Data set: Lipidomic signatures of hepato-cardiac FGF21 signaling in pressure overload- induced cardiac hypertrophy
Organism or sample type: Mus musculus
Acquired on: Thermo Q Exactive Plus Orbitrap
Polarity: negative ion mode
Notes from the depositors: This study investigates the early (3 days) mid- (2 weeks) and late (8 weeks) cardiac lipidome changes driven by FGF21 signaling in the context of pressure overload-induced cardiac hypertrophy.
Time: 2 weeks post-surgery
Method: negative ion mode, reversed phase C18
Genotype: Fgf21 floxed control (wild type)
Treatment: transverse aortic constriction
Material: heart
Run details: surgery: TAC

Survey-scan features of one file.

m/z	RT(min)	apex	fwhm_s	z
192.9279	0.13	2.1e5	6	-
212.9101	0.35	2.4e5	16	-
212.9101	0.43	2.1e5	4	-
212.9101	0.46	2.7e5	10	-
202.8563	0.49	2.2e5	6	-
220.8866	0.52	2.5e5	10	-
297.8694	0.52	2.2e5	10	-
192.9279	0.55	2.7e5	61	-
183.0049	0.55	1.9e5	6	-
531.0117	0.55	1.4e5	7	-
173.0444	0.55	9.4e4	9	-
403.0015	0.55	6.4e4	6	-
171.0651	0.58	3.0e5	7	-
387.0081	0.58	2.6e5	8	-
187.9772	0.58	2.4e5	10	-
515.0173	0.58	1.9e5	11	-
454.9275	0.58	1.4e5	8	-
222.8837	0.58	1.2e5	11	-
417.0180	0.58	1.1e5	11	-
185.0809	0.58	1.0e5	9	-
215.0918	0.58	7.7e4	8	-
199.0967	0.58	6.6e4	11	-
206.9718	0.61	2.9e5	12	-
244.9638	0.61	2.6e5	6	-
173.0807	0.61	2.6e5	9	-
171.9457	0.61	2.5e5	6	-
231.9312	0.61	2.4e5	8	-
276.9540	0.61	2.3e5	6	-
307.9018	0.61	1.4e5	9	-
288.9368	0.61	1.2e5	9	-
175.9676	0.61	1.1e5	9	-
242.1759	0.61	1.0e5	6	-
201.9566	0.61	9.8e4	9	-
276.9606	0.61	9.6e4	7	-
211.0968	0.61	9.1e4	6	-
229.1440	0.61	8.9e4	9	-
201.1123	0.61	7.6e4	11	-
257.1394	0.61	7.2e4	6	-
173.9250	0.65	3.4e5	11	-
162.8921	0.65	2.8e5	11	1
160.8914	0.65	1.8e5	12	-
500.9201	0.65	1.6e5	5	1
178.9766	0.65	1.6e5	11	-
228.8533	0.65	1.4e5	9	-
263.9174	0.65	1.4e5	12	-
216.8531	0.65	1.2e5	6	-
299.8757	0.65	1.0e5	14	-
243.9057	0.65	8.7e4	6	-
188.8866	0.65	6.3e4	19	-
306.9096	0.67	2.4e5	11	-
229.8611	0.67	1.8e5	23	-
156.8936	0.67	1.7e5	14	-
421.8859	0.67	1.4e5	13	-
204.9395	0.67	1.3e5	14	-
201.9398	0.67	9.9e4	18	-
190.8873	0.67	9.1e4	16	-
202.9387	0.67	9.0e4	20	-
422.8864	0.67	7.2e4	9	-
152.0340	0.67	7.1e4	4	-
287.9038	0.69	3.4e5	36	1
260.8989	0.69	1.7e5	9	-
164.8942	0.69	1.2e5	12	-
161.8928	0.69	1.2e5	17	-
253.1445	0.69	1.0e5	6	-
420.8901	0.69	7.3e4	13	-
209.1539	0.71	6.8e4	6	-
214.0502	0.73	1.4e5	5	-
324.8979	0.73	1.2e5	22	-
409.0963	0.73	1.1e5	5	-
475.1310	0.73	1.1e5	4	-
309.1654	0.73	9.7e4	6	-
241.1806	0.73	9.4e4	7	-
243.1599	0.73	7.9e4	5	-
407.1567	0.74	3.3e5	5	1
265.1479	0.74	1.6e5	3	-
391.1071	0.74	1.5e5	4	-
392.0940	0.74	1.2e5	5	-
422.1044	0.74	1.2e5	4	-
202.8582	0.74	9.8e4	19	-
510.0791	0.74	9.1e4	5	-
223.1698	0.74	8.8e4	4	-
311.2231	0.74	8.5e4	5	-
361.1515	0.74	8.3e4	4	-
438.0990	0.74	7.6e4	5	-
192.1146	0.74	6.6e4	3	-
376.0989	0.75	2.2e5	4	-
243.1963	0.75	1.7e5	6	-
267.1967	0.75	9.1e4	8	-
235.1336	0.75	8.0e4	5	-
536.0808	0.75	6.8e4	3	-
339.0545	0.76	1.4e5	5	-
396.0991	0.76	1.3e5	5	-
199.8637	0.76	1.2e5	21	-
456.2970	0.76	8.6e4	6	-
241.1442	0.76	7.2e4	9	-
373.1429	0.76	7.2e4	4	-
368.0574	0.76	6.8e4	4	-
552.0761	0.76	6.5e4	4	-
256.9063	0.77	3.4e5	21	-
432.2970	0.77	8.7e4	5	-
199.1694	0.77	7.2e4	5	-
297.8784	0.78	1.8e5	4	-
259.9040	0.78	9.4e4	21	-
213.1489	0.78	7.0e4	5	-
203.8565	0.78	6.9e4	20	-
194.0813	0.79	2.1e5	5	-
183.8550	0.79	8.0e4	5	-
421.2273	0.79	7.9e4	6	-
260.9046	0.80	7.8e4	16	-
313.2388	0.80	6.3e4	9	-
225.1854	0.81	1.3e5	6	-
666.0604	0.81	1.0e5	11	1
555.2731	0.81	6.6e4	5	-
311.1638	0.82	1.9e5	7	-
260.8990	0.83	1.5e5	12	-
388.1561	0.83	1.3e5	6	-
234.8195	0.83	1.2e5	10	-
458.3129	0.83	1.0e5	6	-
251.2016	0.84	1.9e5	5	1
269.2124	0.84	1.4e5	7	1
297.8787	0.84	1.3e5	14	-
197.8557	0.84	9.9e4	18	-
440.3021	0.84	8.8e4	6	-
208.0971	0.84	7.6e4	4	-
586.3157	0.85	3.0e5	6	1
417.8763	0.85	9.7e4	10	-
300.7843	0.85	9.6e4	9	-
447.1616	0.85	7.3e4	5	-
157.8997	0.85	6.9e4	27	-
161.9123	0.86	1.2e5	19	-
386.2377	0.86	7.3e4	6	-
295.2281	0.87	2.8e5	7	1
484.3283	0.87	2.7e5	7	1
239.1650	0.87	1.1e5	5	-
198.8734	0.87	7.5e4	8	-
483.3119	0.89	1.7e5	6	-
219.8322	0.89	1.4e5	19	-
277.8748	0.89	9.1e4	21	1
562.3156	0.90	2.9e5	6	1
216.8454	0.90	1.0e5	26	-
507.2728	0.90	9.3e4	7	-
322.7981	0.91	7.6e4	25	-
233.1543	0.93	2.4e5	7	1
401.8811	0.93	2.1e5	14	1
512.2995	0.93	1.7e5	6	1
552.3103	0.93	1.6e5	6	1
726.3111	0.93	1.3e5	6	1
761.2595	0.93	1.1e5	7	-
760.2620	0.93	8.1e4	6	-
212.9971	0.93	7.0e4	15	-
484.3156	0.93	6.6e4	6	-
227.2011	0.94	2.0e5	5	-
640.3264	0.94	1.2e5	6	-
673.2076	0.96	1.5e5	5	-
259.0009	0.96	1.2e5	7	-
230.9881	0.96	1.0e5	8	-
416.3022	0.96	8.3e4	6	-
349.0134	0.96	7.5e4	17	-
638.2593	0.96	7.1e4	5	-
399.0100	0.96	6.6e4	19	-
460.3285	0.97	1.7e5	7	-
210.9160	0.97	6.3e4	19	-
271.2281	0.98	2.3e5	7	-
241.1807	0.98	1.1e5	5	-
359.8461	0.98	9.4e4	20	-
190.9927	0.98	6.8e4	14	-
624.2043	0.98	6.6e4	5	-
525.2726	0.99	1.4e5	6	-
1043.6126	0.99	8.5e4	5	1
245.0041	0.99	7.7e4	11	-
301.0119	0.99	7.4e4	16	-
672.2100	0.99	6.5e4	5	-
442.3179	1.00	1.2e5	6	-
339.0088	1.00	9.9e4	17	-
362.2379	1.00	8.8e4	6	-
212.9973	1.00	8.8e4	16	-
504.2997	1.00	8.3e4	9	-
678.3100	1.01	2.0e5	8	1
253.2173	1.01	1.8e5	6	-
556.3262	1.01	1.3e5	6	-
267.1967	1.01	1.1e5	6	-
636.2305	1.01	7.8e4	4	-
554.3023	1.01	6.7e4	7	-
622.1787	1.01	6.6e4	9	-
597.0186	1.01	6.5e4	12	-
713.2601	1.03	2.5e5	9	1
332.8272	1.03	1.5e5	22	-
1083.6642	1.03	1.5e5	6	1
650.2828	1.03	1.4e5	5	1
319.2282	1.03	9.8e4	5	-
303.2333	1.03	8.1e4	6	-
483.0091	1.03	7.1e4	32	-
187.9772	1.03	6.6e4	7	-
526.2944	1.04	2.2e5	12	-
712.2621	1.04	1.4e5	9	-
528.2736	1.04	8.3e4	6	-
216.9923	1.04	8.0e4	18	-
769.1081	1.04	6.8e4	8	-
486.3440	1.05	2.7e5	6	1
297.2437	1.05	2.5e5	7	1
